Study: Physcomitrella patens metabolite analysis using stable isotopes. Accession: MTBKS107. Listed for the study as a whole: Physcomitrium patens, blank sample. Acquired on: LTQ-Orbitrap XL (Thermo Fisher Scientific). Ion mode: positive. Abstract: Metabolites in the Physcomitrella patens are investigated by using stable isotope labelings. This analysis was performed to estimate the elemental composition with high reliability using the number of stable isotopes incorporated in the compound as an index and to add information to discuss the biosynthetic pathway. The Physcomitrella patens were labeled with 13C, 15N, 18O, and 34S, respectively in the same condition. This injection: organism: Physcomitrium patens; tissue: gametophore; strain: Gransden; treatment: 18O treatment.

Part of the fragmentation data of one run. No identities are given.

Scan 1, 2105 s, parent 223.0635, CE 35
m/z:182.999; rel:4 | m/z:207.114; rel:100 | m/z:208.118; rel:20 | m/z:209.084; rel:9

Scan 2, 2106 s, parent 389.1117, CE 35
m/z:133.114; rel:2 | m/z:149.137; rel:11 | m/z:166.808; rel:8 | m/z:223.112; rel:6 | m/z:280.971; rel:4 | m/z:297.044; rel:100 | m/z:325.061; rel:3 | m/z:347.916; rel:2 | m/z:370.967; rel:15

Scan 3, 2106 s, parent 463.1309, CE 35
m/z:133.131; rel:4 | m/z:191.059; rel:4 | m/z:207.061; rel:5 | m/z:207.784; rel:3 | m/z:211.076; rel:2 | m/z:223.188; rel:4 | m/z:257.324; rel:2 | m/z:297.253; rel:5 | m/z:303.790; rel:2 | m/z:337.186; rel:4 | m/z:364.229; rel:3 | m/z:367.168; rel:2 | m/z:370.957; rel:9 | m/z:390.231; rel:2 | m/z:398.368; rel:2 | m/z:399.318; rel:10 | m/z:400.218; rel:2 | m/z:403.405; rel:4 | m/z:417.079; rel:6 | m/z:418.009; rel:4 | m/z:422.080; rel:43 | m/z:427.047; rel:12 | m/z:439.685; rel:9 | m/z:440.753; rel:6 | m/z:445.010; rel:100 | m/z:454.091; rel:2 | m/z:457.860; rel:2

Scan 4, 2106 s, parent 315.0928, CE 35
m/z:176.818; rel:2 | m/z:191.153; rel:3 | m/z:192.982; rel:3 | m/z:223.074; rel:11 | m/z:227.068; rel:2 | m/z:228.145; rel:2 | m/z:241.103; rel:4 | m/z:245.289; rel:5 | m/z:255.089; rel:3 | m/z:269.172; rel:6 | m/z:270.062; rel:3 | m/z:273.216; rel:10 | m/z:273.881; rel:22 | m/z:283.336; rel:3 | m/z:287.117; rel:3 | m/z:287.752; rel:5 | m/z:291.874; rel:3 | m/z:297.050; rel:100 | m/z:306.295; rel:7 | m/z:313.012; rel:2

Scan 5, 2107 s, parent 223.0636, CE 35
m/z:183.041; rel:4 | m/z:207.092; rel:100 | m/z:208.119; rel:20 | m/z:209.088; rel:9

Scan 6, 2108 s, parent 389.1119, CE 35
m/z:149.151; rel:12 | m/z:223.159; rel:6 | m/z:281.112; rel:3 | m/z:297.026; rel:100 | m/z:370.930; rel:15

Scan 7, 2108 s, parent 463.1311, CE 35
m/z:132.923; rel:3 | m/z:193.061; rel:5 | m/z:195.150; rel:4 | m/z:201.093; rel:6 | m/z:207.147; rel:4 | m/z:209.930; rel:4 | m/z:223.206; rel:2 | m/z:281.146; rel:6 | m/z:318.222; rel:3 | m/z:334.667; rel:4 | m/z:337.044; rel:3 | m/z:343.833; rel:3 | m/z:371.024; rel:27 | m/z:373.416; rel:3 | m/z:390.996; rel:3 | m/z:405.424; rel:4 | m/z:410.302; rel:2 | m/z:420.287; rel:3 | m/z:422.098; rel:32 | m/z:424.957; rel:3 | m/z:427.150; rel:7 | m/z:428.831; rel:9 | m/z:430.882; rel:3 | m/z:436.264; rel:3 | m/z:439.467; rel:4 | m/z:440.218; rel:3 | m/z:444.410; rel:38 | m/z:445.038; rel:100

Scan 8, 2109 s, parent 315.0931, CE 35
m/z:114.113; rel:3 | m/z:123.052; rel:4 | m/z:199.087; rel:3 | m/z:211.083; rel:2 | m/z:223.177; rel:8 | m/z:227.256; rel:6 | m/z:233.133; rel:2 | m/z:241.069; rel:3 | m/z:243.279; rel:2 | m/z:245.076; rel:2 | m/z:255.168; rel:5 | m/z:266.769; rel:2 | m/z:269.122; rel:9 | m/z:270.699; rel:4 | m/z:273.967; rel:32 | m/z:279.192; rel:11 | m/z:286.046; rel:2 | m/z:297.113; rel:100 | m/z:299.157; rel:6

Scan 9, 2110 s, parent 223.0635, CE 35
m/z:183.000; rel:3 | m/z:207.111; rel:100 | m/z:208.077; rel:17 | m/z:209.031; rel:8

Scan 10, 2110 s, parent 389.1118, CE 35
m/z:133.122; rel:3 | m/z:149.030; rel:11 | m/z:223.001; rel:6 | m/z:281.057; rel:3 | m/z:296.907; rel:100 | m/z:353.219; rel:2 | m/z:370.963; rel:20

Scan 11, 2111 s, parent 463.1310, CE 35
m/z:149.073; rel:5 | m/z:194.097; rel:3 | m/z:207.013; rel:2 | m/z:223.247; rel:3 | m/z:245.144; rel:3 | m/z:296.903; rel:11 | m/z:305.104; rel:3 | m/z:307.382; rel:4 | m/z:325.361; rel:2 | m/z:370.982; rel:17 | m/z:373.696; rel:3 | m/z:377.121; rel:4 | m/z:399.145; rel:11 | m/z:400.489; rel:7 | m/z:403.166; rel:8 | m/z:414.850; rel:4 | m/z:417.134; rel:8 | m/z:422.369; rel:13 | m/z:427.188; rel:9 | m/z:428.159; rel:3 | m/z:428.844; rel:2 | m/z:434.784; rel:4 | m/z:438.155; rel:4 | m/z:439.780; rel:6 | m/z:442.461; rel:3 | m/z:444.984; rel:100 | m/z:449.306; rel:4 | m/z:454.028; rel:2

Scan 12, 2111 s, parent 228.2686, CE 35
m/z:85.113; rel:6 | m/z:97.106; rel:3 | m/z:109.076; rel:3 | m/z:129.129; rel:3 | m/z:133.141; rel:4 | m/z:151.155; rel:3 | m/z:186.924; rel:100 | m/z:193.202; rel:70 | m/z:210.142; rel:24 | m/z:211.173; rel:56

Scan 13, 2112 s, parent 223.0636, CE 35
m/z:183.061; rel:3 | m/z:207.105; rel:100 | m/z:208.148; rel:20 | m/z:209.066; rel:8

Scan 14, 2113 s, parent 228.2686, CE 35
m/z:85.103; rel:4 | m/z:97.131; rel:3 | m/z:110.968; rel:3 | m/z:119.157; rel:3 | m/z:133.135; rel:2 | m/z:135.160; rel:2 | m/z:136.970; rel:2 | m/z:155.170; rel:2 | m/z:187.018; rel:100 | m/z:193.163; rel:88 | m/z:210.241; rel:43 | m/z:211.225; rel:59

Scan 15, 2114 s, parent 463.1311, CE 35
m/z:193.083; rel:5 | m/z:194.168; rel:2 | m/z:245.173; rel:3 | m/z:251.197; rel:3 | m/z:296.899; rel:7 | m/z:335.297; rel:3 | m/z:342.790; rel:4 | m/z:348.073; rel:3 | m/z:355.130; rel:7 | m/z:361.102; rel:3 | m/z:371.011; rel:21 | m/z:381.292; rel:3 | m/z:399.163; rel:3 | m/z:404.974; rel:4 | m/z:408.365; rel:3 | m/z:417.016; rel:7 | m/z:417.921; rel:4 | m/z:422.009; rel:26 | m/z:425.255; rel:3 | m/z:428.222; rel:4 | m/z:429.278; rel:3 | m/z:430.300; rel:4 | m/z:439.535; rel:9 | m/z:443.248; rel:3 | m/z:444.489; rel:24 | m/z:445.188; rel:100 | m/z:446.047; rel:4 | m/z:453.972; rel:5

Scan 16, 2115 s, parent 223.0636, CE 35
m/z:183.140; rel:3 | m/z:207.117; rel:100 | m/z:208.155; rel:17 | m/z:209.055; rel:6

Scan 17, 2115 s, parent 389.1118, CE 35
m/z:133.140; rel:2 | m/z:149.131; rel:12 | m/z:166.921; rel:7 | m/z:223.161; rel:5 | m/z:281.105; rel:3 | m/z:296.901; rel:100 | m/z:370.917; rel:22

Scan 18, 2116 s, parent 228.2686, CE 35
m/z:71.024; rel:2 | m/z:119.125; rel:3 | m/z:129.110; rel:3 | m/z:133.130; rel:3 | m/z:135.148; rel:3 | m/z:147.195; rel:3 | m/z:151.112; rel:4 | m/z:175.103; rel:66 | m/z:187.004; rel:58 | m/z:193.147; rel:100 | m/z:210.245; rel:39 | m/z:211.178; rel:62

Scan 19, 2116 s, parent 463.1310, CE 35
m/z:149.092; rel:3 | m/z:192.894; rel:5 | m/z:199.221; rel:4 | m/z:207.127; rel:8 | m/z:223.071; rel:9 | m/z:240.979; rel:3 | m/z:248.117; rel:2 | m/z:281.010; rel:11 | m/z:297.064; rel:10 | m/z:342.360; rel:3 | m/z:370.985; rel:23 | m/z:372.336; rel:6 | m/z:386.239; rel:4 | m/z:399.133; rel:6 | m/z:399.928; rel:6 | m/z:403.488; rel:3 | m/z:409.055; rel:3 | m/z:417.173; rel:13 | m/z:420.925; rel:5 | m/z:422.044; rel:44 | m/z:427.118; rel:12 | m/z:428.913; rel:4 | m/z:439.370; rel:9 | m/z:444.925; rel:100 | m/z:445.747; rel:5 | m/z:446.787; rel:2 | m/z:448.149; rel:3 | m/z:459.781; rel:3

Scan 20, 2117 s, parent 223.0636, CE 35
m/z:183.053; rel:4 | m/z:207.051; rel:100 | m/z:208.092; rel:20 | m/z:209.088; rel:8

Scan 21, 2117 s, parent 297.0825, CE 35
m/z:281.071; rel:100

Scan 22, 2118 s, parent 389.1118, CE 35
m/z:149.059; rel:16 | m/z:166.931; rel:9 | m/z:223.110; rel:7 | m/z:281.140; rel:3 | m/z:296.920; rel:100 | m/z:352.985; rel:2 | m/z:370.440; rel:4 | m/z:371.177; rel:19

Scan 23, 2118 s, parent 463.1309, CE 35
m/z:193.218; rel:9 | m/z:209.013; rel:5 | m/z:223.095; rel:4 | m/z:281.095; rel:5 | m/z:288.195; rel:3 | m/z:297.104; rel:5 | m/z:307.700; rel:5 | m/z:335.346; rel:5 | m/z:341.313; rel:4 | m/z:342.296; rel:4 | m/z:349.369; rel:6 | m/z:363.043; rel:3 | m/z:370.842; rel:11 | m/z:399.269; rel:10 | m/z:400.196; rel:8 | m/z:401.469; rel:6 | m/z:404.856; rel:7 | m/z:417.282; rel:7 | m/z:421.838; rel:54 | m/z:429.036; rel:10 | m/z:439.192; rel:8 | m/z:439.845; rel:7 | m/z:444.259; rel:34 | m/z:444.981; rel:100 | m/z:445.655; rel:15 | m/z:447.119; rel:5 | m/z:451.237; rel:6 | m/z:454.379; rel:9

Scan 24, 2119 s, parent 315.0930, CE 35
m/z:151.179; rel:2 | m/z:217.147; rel:2 | m/z:223.129; rel:12 | m/z:239.257; rel:2 | m/z:244.816; rel:5 | m/z:258.105; rel:3 | m/z:259.158; rel:2 | m/z:269.122; rel:15 | m/z:270.062; rel:5 | m/z:272.819; rel:7 | m/z:273.918; rel:21 | m/z:279.151; rel:6 | m/z:279.962; rel:2 | m/z:287.010; rel:6 | m/z:292.699; rel:2 | m/z:293.891; rel:3 | m/z:296.316; rel:17 | m/z:297.020; rel:100 | m/z:298.030; rel:4 | m/z:299.157; rel:2 | m/z:304.004; rel:2 | m/z:306.035; rel:6

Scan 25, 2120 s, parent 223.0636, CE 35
m/z:183.067; rel:5 | m/z:207.080; rel:100 | m/z:208.064; rel:19 | m/z:209.047; rel:9

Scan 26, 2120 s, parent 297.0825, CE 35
m/z:281.119; rel:100

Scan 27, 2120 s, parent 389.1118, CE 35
m/z:133.065; rel:2 | m/z:149.074; rel:11 | m/z:166.932; rel:9 | m/z:223.105; rel:6 | m/z:296.939; rel:100 | m/z:370.947; rel:21

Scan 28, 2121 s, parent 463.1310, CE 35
m/z:166.885; rel:9 | m/z:193.175; rel:7 | m/z:206.942; rel:3 | m/z:223.111; rel:14 | m/z:255.054; rel:3 | m/z:267.286; rel:4 | m/z:297.062; rel:16 | m/z:309.223; rel:3 | m/z:353.410; rel:5 | m/z:370.918; rel:26 | m/z:371.767; rel:5 | m/z:375.659; rel:10 | m/z:382.873; rel:3 | m/z:390.180; rel:5 | m/z:399.277; rel:3 | m/z:400.093; rel:4 | m/z:417.378; rel:14 | m/z:422.011; rel:55 | m/z:425.206; rel:7 | m/z:426.257; rel:4 | m/z:429.030; rel:5 | m/z:435.296; rel:3 | m/z:444.415; rel:36 | m/z:445.069; rel:100 | m/z:445.931; rel:11 | m/z:448.288; rel:5 | m/z:454.029; rel:8 | m/z:454.993; rel:3

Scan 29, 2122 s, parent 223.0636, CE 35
m/z:182.982; rel:4 | m/z:207.063; rel:100 | m/z:208.123; rel:20 | m/z:209.078; rel:9

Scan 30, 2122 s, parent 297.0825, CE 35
m/z:281.098; rel:100
